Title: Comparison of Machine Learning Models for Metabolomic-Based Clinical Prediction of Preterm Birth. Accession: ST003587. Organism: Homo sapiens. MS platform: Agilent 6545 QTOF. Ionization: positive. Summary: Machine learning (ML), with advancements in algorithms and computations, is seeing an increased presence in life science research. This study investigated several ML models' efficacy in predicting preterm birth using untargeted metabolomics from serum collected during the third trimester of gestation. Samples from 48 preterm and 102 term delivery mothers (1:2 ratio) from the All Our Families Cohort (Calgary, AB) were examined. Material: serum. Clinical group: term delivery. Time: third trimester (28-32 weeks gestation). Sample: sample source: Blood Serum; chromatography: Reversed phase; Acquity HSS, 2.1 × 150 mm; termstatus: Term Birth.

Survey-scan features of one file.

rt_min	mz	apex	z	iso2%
5.29	223.072	2.7e3	2	-
5.29	386.240	1.1e3	-	-
5.29	251.088	9.3e2	-	-
5.30	295.150	2.3e3	-	-
5.30	383.202	2.2e3	1	-
5.30	227.089	2.4e3	-	-
5.30	597.343	2.3e3	1	-
5.30	424.215	1.0e3	-	-
5.31	353.119	1.8e3	-	-
5.31	305.134	1.0e3	-	-
5.31	611.322	9.0e2	2	-
5.33	327.140	2.7e3	1	-
5.33	281.098	1.1e3	-	-
5.33	225.146	8.6e2	-	-
5.34	450.241	2.4e3	1	-
5.34	287.124	1.6e3	-	-
5.34	223.093	4.8e3	1	-
5.34	449.234	2.3e3	-	-
5.34	186.148	1.3e3	-	-
5.35	231.023	1.7e3	-	-
5.35	474.325	1.1e3	-	-
5.35	236.125	8.9e2	-	-
5.35	633.335	8.7e2	2	-
5.36	245.114	3.8e3	1	-
5.36	293.135	1.9e3	-	-
5.36	265.103	1.7e3	1	-
5.36	171.049	9.4e2	-	-
5.37	189.095	9.4e2	-	-
5.38	215.065	3.2e3	1	-
5.38	209.048	1.3e3	-	-
5.39	240.193	6.7e3	1	-
5.39	174.185	1.1e3	-	-
5.40	332.179	1.3e3	-	-
5.40	472.255	1.3e3	2	-
5.40	641.369	1.2e3	1	-
5.41	223.130	2.8e3	1	-
5.41	263.148	1.1e3	-	-
5.41	219.098	5.1e3	1	-
5.41	167.038	8.6e2	-	-
5.41	280.174	8.4e2	-	-
5.42	197.116	1.9e3	-	-
5.42	331.171	2.0e3	-	-
5.42	153.090	1.5e3	-	-
5.43	652.722	8.7e2	2	-
5.44	197.078	3.7e3	1	-
5.44	630.740	3.4e3	2	-
5.44	127.538	1.1e3	-	-
5.44	237.109	2.6e3	-	-
5.44	641.731	1.2e3	2	-
5.44	219.060	1.0e3	-	-
5.44	649.714	9.3e2	2	-
5.45	209.114	5.2e3	-	-
5.45	163.133	4.4e3	1	-
5.45	232.190	1.7e3	-	-
5.45	493.260	1.6e3	-	-
5.45	247.088	1.4e3	-	-
5.46	221.078	1.4e3	-	-
5.46	494.267	1.5e3	2	-
5.47	241.203	6.6e3	2	-
5.47	223.169	2.5e3	1	-
5.47	279.119	2.3e3	-	-
5.47	355.135	1.8e3	-	-
5.47	324.170	6.2e3	1	-
5.47	241.104	3.4e3	1	-
5.47	313.125	1.0e3	-	-
5.48	312.177	1.3e3	-	-
5.49	277.140	1.2e3	-	-
5.49	354.192	1.0e3	-	-
5.49	287.145	2.6e3	1	-
5.49	295.187	1.6e3	-	-
5.50	191.067	6.7e3	1	-
5.50	283.151	2.9e3	-	-
5.50	123.080	2.4e3	1	-
5.50	255.083	9.9e2	-	-
5.50	400.288	9.9e2	-	-
5.50	249.145	9.6e2	-	-
5.51	125.096	2.0e3	-	-
5.51	235.093	1.7e3	-	-
5.51	335.143	1.2e3	-	-
5.51	165.067	1.1e3	-	-
5.51	255.057	1.1e3	-	-
5.51	415.163	6.7e3	1	-
5.51	139.006	4.3e3	-	-
5.51	421.179	4.1e3	1	-
5.51	262.237	3.9e3	1	-
5.51	180.033	2.7e3	-	-
5.51	603.267	1.8e3	1	-
5.51	259.119	1.7e3	2	-
5.51	283.049	1.4e3	-	-
5.51	327.140	1.2e3	-	-
5.51	291.179	1.2e3	-	-
5.51	135.048	1.1e3	-	-
5.51	95.085	9.8e2	-	-
5.51	437.143	9.0e2	-	-
5.51	431.134	8.7e2	-	-
5.52	171.101	4.6e3	1	-
5.52	406.248	3.1e3	-	-
5.52	125.541	3.0e3	-	-
5.52	268.085	2.1e3	-	-
5.52	284.056	1.6e3	-	-
5.52	516.281	9.4e2	2	-
5.52	302.137	9.1e2	-	-
5.52	309.165	1.9e3	1	-
5.53	309.130	3.6e3	1	-
5.53	465.205	1.5e3	-	-
5.54	567.333	5.2e3	1	5
5.54	230.098	1.4e3	2	-
5.54	191.115	1.1e3	-	-
5.54	280.152	9.4e2	-	-
5.54	215.127	6.3e3	1	-
5.54	277.101	2.8e3	1	-
5.54	136.046	1.0e3	-	-
5.55	233.137	3.2e3	1	-
5.55	156.560	2.2e3	2	-
5.55	216.195	1.0e3	-	-
5.56	154.122	7.0e3	1	-
5.56	537.286	1.2e3	-	-
5.56	376.204	1.1e3	2	-
5.56	403.228	8.5e2	-	-
5.57	375.197	2.1e3	-	-
5.57	244.169	1.1e3	-	-
5.57	268.151	8.4e2	-	-
5.58	538.293	1.1e3	2	-
5.59	160.991	2.8e3	-	-
5.59	235.153	1.9e3	-	-
5.59	101.059	1.8e3	-	-
5.59	202.017	1.7e3	-	-
5.59	312.148	1.3e3	-	-
5.59	208.034	1.2e3	-	-
5.60	329.155	1.7e3	-	-
5.60	197.115	1.7e3	1	-
5.60	287.174	3.8e3	-	-
5.60	612.362	8.7e2	-	-
5.61	331.151	2.6e3	1	-
5.61	209.201	1.5e3	-	-
5.61	444.315	1.2e3	-	-
5.61	388.232	3.7e3	1	-
5.61	267.120	3.1e3	1	-
5.62	611.359	3.7e3	-	-
5.62	205.083	1.9e3	-	-
5.62	288.193	1.0e3	-	-
5.62	313.125	9.0e2	-	-
5.62	410.213	8.6e2	-	-
5.62	345.187	2.1e3	-	-
5.63	271.114	5.3e3	1	-
5.63	285.166	3.2e3	1	-
5.63	221.078	2.9e3	1	-
5.63	155.106	1.1e3	-	-
5.63	238.141	3.6e3	1	-
5.63	217.081	3.2e3	-	-
5.63	275.079	3.0e3	1	-
5.63	131.001	2.9e3	-	-
5.63	135.554	2.2e3	-	-
5.63	99.080	1.3e3	-	-
5.63	292.069	1.1e3	-	-
5.63	172.028	1.0e3	-	-
5.63	191.128	9.9e2	-	-
5.64	210.102	2.5e3	2	-
5.64	213.110	2.0e3	-	-
5.64	216.159	9.1e2	-	-
5.65	337.124	3.4e3	1	-
5.65	167.118	2.6e3	-	-
5.65	208.130	1.9e3	-	-
5.65	126.548	1.1e3	-	-
5.65	186.221	1.1e3	-	-
5.65	307.150	2.5e3	-	-
5.65	109.101	1.8e3	-	-
5.66	265.140	2.6e3	-	-
5.66	162.091	1.5e3	-	-
5.66	303.119	1.2e3	-	-
5.66	184.073	9.7e2	-	-
5.66	356.205	8.8e2	-	-
5.67	419.223	2.3e3	-	-
5.67	244.262	1.4e3	-	-
5.68	253.104	6.9e3	1	-
5.68	235.130	1.4e3	-	-
5.68	127.112	9.0e2	-	-
5.68	234.112	1.7e3	-	-
5.68	416.314	1.2e3	1	-
5.69	339.187	1.5e3	-	-
5.69	250.112	9.0e2	-	-
5.70	655.385	1.8e3	1	-
5.70	177.088	1.2e3	-	-
5.70	243.156	8.5e2	-	-
5.70	198.148	3.5e3	1	-
5.71	287.174	2.8e3	1	-
5.71	475.206	4.4e3	1	-
5.72	207.158	6.0e3	1	53
5.72	224.185	1.3e3	-	-
5.72	488.341	1.1e3	-	-
5.72	233.200	1.1e3	-	-
5.72	199.094	1.0e3	-	-
5.72	177.127	9.1e2	-	-
5.73	261.109	9.0e2	-	-
5.73	267.156	1.5e3	-	-
5.73	139.111	1.0e3	-	-
5.73	192.065	8.9e2	-	-
5.74	232.094	3.4e3	-	-
5.74	176.070	8.7e2	-	-
5.75	463.250	2.0e3	-	-
5.75	250.141	2.0e3	-	-
5.75	228.159	1.5e3	-	-
5.75	244.262	1.1e3	-	-
5.75	296.184	1.1e3	-	-
5.76	253.140	1.9e3	-	-
5.77	224.125	6.3e3	1	-
5.77	361.201	1.8e3	-	-
5.77	301.118	1.5e3	-	-
5.77	245.174	1.3e3	-	-
5.77	310.200	1.3e3	1	-
5.77	241.140	1.2e3	-	-
5.77	699.411	8.7e2	1	-
5.78	355.125	3.2e3	1	-
5.78	369.150	3.0e3	1	-
5.78	299.145	2.5e3	-	-
5.78	397.145	2.4e3	1	-
5.78	98.984	5.2e3	-	-
5.78	309.226	2.9e3	1	-
5.79	210.112	4.0e3	1	-
5.79	174.091	2.0e3	2	-
5.79	246.094	1.8e3	-	-
5.79	155.046	1.1e3	-	-
5.79	242.247	9.9e2	-	-
5.79	311.109	1.2e3	-	-
5.79	273.166	1.1e3	-	-
5.80	393.178	1.6e3	1	-
5.80	227.125	1.2e3	-	-
5.80	257.099	1.2e3	-	-
5.81	343.135	5.0e3	1	-
5.81	301.161	2.6e3	1	-
5.81	309.129	1.6e3	-	-
5.81	532.367	9.1e2	1	-
5.81	238.141	6.0e3	-	-
5.81	327.176	1.2e3	-	-
5.82	287.145	3.4e3	1	-
5.82	383.213	1.4e3	2	-
5.83	269.099	3.8e3	-	-
5.84	345.187	2.1e3	-	-
5.84	251.088	1.7e3	-	-
5.84	206.115	1.7e3	-	-
5.84	240.092	9.6e2	-	-
5.84	311.146	6.3e3	1	-
5.84	172.028	4.3e3	1	-
5.84	188.000	2.8e3	-	-
5.84	155.038	1.5e3	-	-
5.84	218.087	1.4e3	-	-
5.84	290.044	1.0e3	-	-
5.84	425.211	9.2e2	-	-
5.85	99.080	5.7e3	-	-
5.85	71.085	2.5e3	-	-
5.85	247.085	2.4e3	-	-
5.85	189.105	1.3e3	-	-
5.85	343.066	1.2e3	-	-
5.85	229.076	1.1e3	-	-
5.85	297.169	1.1e3	2	-
5.85	112.990	1.0e3	-	-
5.85	291.051	9.3e2	-	-
5.86	292.069	4.0e3	-	-
5.86	482.189	3.4e3	1	-
5.86	434.158	2.8e3	1	-
5.86	191.128	2.5e3	-	-
5.86	405.206	2.0e3	1	-
5.86	161.063	1.9e3	-	-
5.86	219.098	1.5e3	-	-
5.86	212.097	1.4e3	-	-
5.86	202.112	1.3e3	2	-
5.86	235.092	2.6e3	1	-
5.86	507.276	1.7e3	-	-
5.86	281.097	1.7e3	-	-
5.86	136.056	1.4e3	-	-
5.86	321.123	9.7e2	-	-
5.86	156.068	8.8e2	-	-
5.87	203.066	3.2e3	1	-
5.87	237.109	2.2e3	1	-
5.87	351.135	9.5e2	-	-
5.87	194.088	1.5e3	-	-
5.87	174.185	1.0e3	-	-
5.88	244.262	1.2e3	-	-
5.88	430.330	1.1e3	-	-
5.88	576.392	8.5e2	-	-
5.89	329.192	6.0e3	1	-
5.89	241.104	5.8e3	1	-
5.89	283.151	3.5e3	1	-
5.89	265.103	1.7e3	-	-
5.90	259.151	3.5e3	1	-
5.91	179.599	9.7e2	-	-
5.91	105.051	1.8e3	-	-
5.91	214.075	1.0e3	-	-
5.92	405.227	1.4e3	2	-
5.92	363.271	1.4e3	-	-
5.92	473.198	1.2e3	1	-
5.93	301.118	8.8e2	-	-
5.93	374.213	9.7e2	-	-
5.94	229.141	5.6e3	1	-
5.94	355.125	2.3e3	1	-
5.94	222.146	9.9e2	-	-
5.95	179.104	5.1e3	1	-
5.95	149.059	3.3e3	1	-
5.95	551.302	1.4e3	-	-
5.95	625.375	4.3e3	1	-
5.95	211.095	1.3e3	-	-
5.95	105.033	1.1e3	-	-
5.97	177.091	8.7e2	-	-
5.97	152.016	6.8e3	1	-
5.97	427.239	9.6e2	2	-
5.98	115.998	1.7e3	-	-
5.98	310.200	8.4e2	-	-
5.98	139.111	2.4e3	-	-
5.98	157.122	1.4e3	-	-
5.98	327.177	8.5e2	-	-
5.99	155.106	8.4e2	-	-
5.99	195.099	4.8e3	-	-
5.99	326.193	1.9e3	-	-
6.00	271.150	4.7e3	1	-
6.00	243.156	3.9e3	1	-
6.00	346.195	2.0e3	-	-
6.00	144.138	1.6e3	-	-
6.00	595.328	1.3e3	1	-
6.00	217.080	1.2e3	-	-
6.00	288.216	2.9e3	1	-
6.00	262.141	1.1e3	-	-
6.01	209.078	9.6e2	-	-
6.02	669.401	2.4e3	1	-
6.02	318.131	9.7e2	-	-
6.03	283.114	2.6e3	1	-
6.03	295.150	2.3e3	1	-
6.03	265.187	1.3e3	-	-
6.04	149.023	2.2e3	-	-
6.04	257.135	1.3e3	-	-
6.04	244.262	1.1e3	-	-
6.04	242.247	9.8e2	-	-
6.05	295.189	4.1e3	-	-
6.06	181.122	4.3e3	1	-
6.06	458.330	9.1e2	-	-
6.07	368.208	2.3e3	2	-
6.07	341.156	1.6e3	1	-
6.07	389.213	9.9e2	-	-
6.07	246.205	8.6e2	-	-
6.08	713.427	1.3e3	1	-
6.08	352.172	1.2e3	-	-
6.08	177.148	9.5e2	-	-
6.08	167.106	1.1e3	-	-
6.08	639.354	8.5e2	1	-
6.09	111.080	2.3e3	-	-
6.09	223.093	2.3e3	-	-
6.09	313.161	1.9e3	-	-
6.09	247.153	5.3e3	1	-
6.09	163.567	4.5e3	2	-
6.09	327.140	1.4e3	-	-
6.09	261.108	1.4e3	-	-
6.09	296.185	1.3e3	-	-
6.09	215.059	9.8e2	-	-
6.09	537.263	8.8e2	1	-
6.09	266.129	8.5e2	-	-
6.10	291.117	6.1e3	1	-
6.10	235.130	3.7e3	-	-
6.10	143.054	3.4e3	-	-
6.10	561.249	9.7e2	1	-
6.10	317.192	2.0e3	1	-
6.11	193.061	1.4e3	2	-
6.11	236.127	1.2e3	-	-
6.11	287.146	1.1e3	-	-
6.11	364.195	9.9e2	-	-
6.11	213.575	9.9e2	-	-
6.12	172.133	1.8e3	-	-
6.12	289.140	1.3e3	1	-
6.13	329.158	1.3e3	-	-
6.13	271.147	3.7e3	1	-
6.13	502.357	1.2e3	-	-
6.14	255.120	4.0e3	1	-
6.14	192.099	1.9e3	-	-
6.14	231.060	9.8e2	-	-
6.14	390.221	2.3e3	2	-
6.15	263.124	1.7e3	1	-
6.15	185.117	2.2e3	-	-
6.15	247.092	1.1e3	-	-
6.15	433.239	1.1e3	-	-
6.16	295.114	5.5e3	1	-
6.16	141.554	2.4e3	-	-
6.16	164.107	1.7e3	-	-
6.16	339.176	1.2e3	-	-
6.16	241.074	8.4e2	-	-
6.16	287.182	2.6e3	-	-
6.17	264.156	9.2e2	-	-
6.18	285.095	5.3e3	1	-
6.18	125.096	8.7e2	-	-
6.19	412.234	1.8e3	2	-
6.19	171.101	1.4e3	-	-
6.19	147.080	9.8e2	-	-
6.19	208.094	2.0e3	-	-
6.20	546.382	1.0e3	-	-
6.20	303.119	5.3e3	1	-
6.20	211.094	5.0e3	1	-
6.20	233.075	3.0e3	-	-
6.20	134.546	2.0e3	-	-
6.20	227.059	1.6e3	-	-
6.20	347.158	1.5e3	-	-
6.20	125.541	9.7e2	-	-
6.21	477.265	1.5e3	-	-
6.21	301.161	1.2e3	-	-
